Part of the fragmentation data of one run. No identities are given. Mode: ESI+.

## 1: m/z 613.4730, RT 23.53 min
intense [above 30% of base peak]:
95.086	123.113	259.211	333.237	335.259	337.268	595.465	596.484
moderate [10-30%]:
261.227	336.273

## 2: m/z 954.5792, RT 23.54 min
intense [above 30% of base peak]:
335.257	613.482	614.488
moderate [10-30%]:
163.058	261.219	336.262	595.473
faint [below 10%]:
333.236	337.278	615.485

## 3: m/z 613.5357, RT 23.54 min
intense [above 30% of base peak]:
335.254	337.274	595.467
moderate [10-30%]:
95.085	121.101	149.135	259.217	261.223	333.244	336.257

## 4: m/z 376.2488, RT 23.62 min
intense [above 30% of base peak]:
209.135	292.203	293.188	302.189	303.203

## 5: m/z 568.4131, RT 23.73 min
intense [above 30% of base peak]:
109.100	119.087	133.101	145.102	173.134	175.150	197.128	338.258	476.365	568.420

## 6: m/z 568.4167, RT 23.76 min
intense [above 30% of base peak]:
119.089	133.101	145.100	159.115	175.147	191.142	338.257	430.322	476.360	568.424

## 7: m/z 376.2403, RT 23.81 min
intense [above 30% of base peak]:
209.136	292.203	293.187	302.187

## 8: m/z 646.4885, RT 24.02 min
intense [above 30% of base peak]:
259.204	333.243	335.254	611.469
moderate [10-30%]:
161.134	261.225	333.288	334.246	336.266	612.477

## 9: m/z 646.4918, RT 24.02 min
intense [above 30% of base peak]:
259.205	333.242	335.257	611.466
moderate [10-30%]:
119.084	241.195	277.183	334.239	336.266	612.463

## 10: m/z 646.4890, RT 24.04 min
intense [above 30% of base peak]:
259.210	333.243	335.255	611.467
moderate [10-30%]:
135.110	241.195	261.221	334.247	336.259	612.465

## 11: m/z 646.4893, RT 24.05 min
intense [above 30% of base peak]:
259.203	333.241	335.259	611.458	612.472
moderate [10-30%]:
147.118	260.218	261.219	334.248	612.544

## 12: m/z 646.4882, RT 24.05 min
intense [above 30% of base peak]:
259.204	333.246	335.258	611.459	612.470
moderate [10-30%]:
147.118	161.135	241.196	261.216	336.262

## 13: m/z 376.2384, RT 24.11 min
intense [above 30% of base peak]:
292.203	302.195
moderate [10-30%]:
209.122	218.128	293.189

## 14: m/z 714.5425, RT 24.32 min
intense [above 30% of base peak]:
262.259	516.482	534.487	696.538
moderate [10-30%]:
263.255	504.482	517.486	518.494	535.487	697.543

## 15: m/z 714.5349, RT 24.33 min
intense [above 30% of base peak]:
262.251	516.479	534.488	535.492	696.537
moderate [10-30%]:
272.258	517.480	518.485	697.544	698.569

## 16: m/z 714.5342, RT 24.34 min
intense [above 30% of base peak]:
262.253	516.475	534.490	535.505	696.549
moderate [10-30%]:
504.477	517.485	536.490	696.707	697.532

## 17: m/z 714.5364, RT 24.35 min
intense [above 30% of base peak]:
262.250	516.475	534.487	535.490	696.536	697.547
moderate [10-30%]:
263.253	517.493	518.484	698.539

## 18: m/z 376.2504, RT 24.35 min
intense [above 30% of base peak]:
275.169	292.201	293.187	294.198	302.186
moderate [10-30%]:
233.182

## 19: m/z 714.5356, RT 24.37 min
intense [above 30% of base peak]:
262.262	516.477	534.491	696.534	697.545
moderate [10-30%]:
516.561	517.477	518.476	535.488	696.667

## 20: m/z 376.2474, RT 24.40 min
intense [above 30% of base peak]:
209.128	292.202	293.183	302.184	308.314	358.253

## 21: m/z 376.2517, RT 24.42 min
intense [above 30% of base peak]:
209.163	292.205	293.182	302.184
moderate [10-30%]:
211.121	275.184	303.197	358.244

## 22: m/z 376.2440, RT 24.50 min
intense [above 30% of base peak]:
89.067	209.128	275.179	292.195	293.199	302.189

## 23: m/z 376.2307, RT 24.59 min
intense [above 30% of base peak]:
209.133	292.206	293.195	302.180
moderate [10-30%]:
163.102	218.114

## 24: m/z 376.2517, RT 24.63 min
intense [above 30% of base peak]:
99.118	209.129	292.199	293.181	294.177	302.187	358.249

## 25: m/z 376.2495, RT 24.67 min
intense [above 30% of base peak]:
209.139	275.173	302.183	303.198
moderate [10-30%]:
208.148	293.172

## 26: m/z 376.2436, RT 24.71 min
intense [above 30% of base peak]:
209.135	292.213	293.189	302.186

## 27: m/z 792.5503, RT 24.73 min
intense [above 30% of base peak]:
335.255	613.495
moderate [10-30%]:
259.208	336.258	337.266	595.475	614.474
faint [below 10%]:
261.227	333.242	613.586

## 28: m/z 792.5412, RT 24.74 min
intense [above 30% of base peak]:
335.256	613.486
moderate [10-30%]:
259.204	261.221	336.259	337.272	595.472	614.486
faint [below 10%]:
123.116	241.187

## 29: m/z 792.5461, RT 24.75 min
intense [above 30% of base peak]:
335.256	613.482
moderate [10-30%]:
261.217	333.242	336.264	337.273	595.470	596.455	613.593	614.478

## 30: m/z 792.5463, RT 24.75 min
intense [above 30% of base peak]:
335.254	613.485
moderate [10-30%]:
259.210	261.219	336.259	337.303	595.475	614.486
faint [below 10%]:
333.245	596.488

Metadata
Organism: Eremophila glabra
MS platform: micrOTOF-Q II
Preparation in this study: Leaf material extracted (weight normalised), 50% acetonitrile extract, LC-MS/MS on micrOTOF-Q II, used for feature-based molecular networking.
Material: leaf extract
Phylogenetic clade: h14
Setting: eremean
Title: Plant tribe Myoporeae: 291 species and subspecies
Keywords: Eremophila, Scrophulariaceae, Myoporeae, diterpenoid, serrulatane, viscidane
Accession: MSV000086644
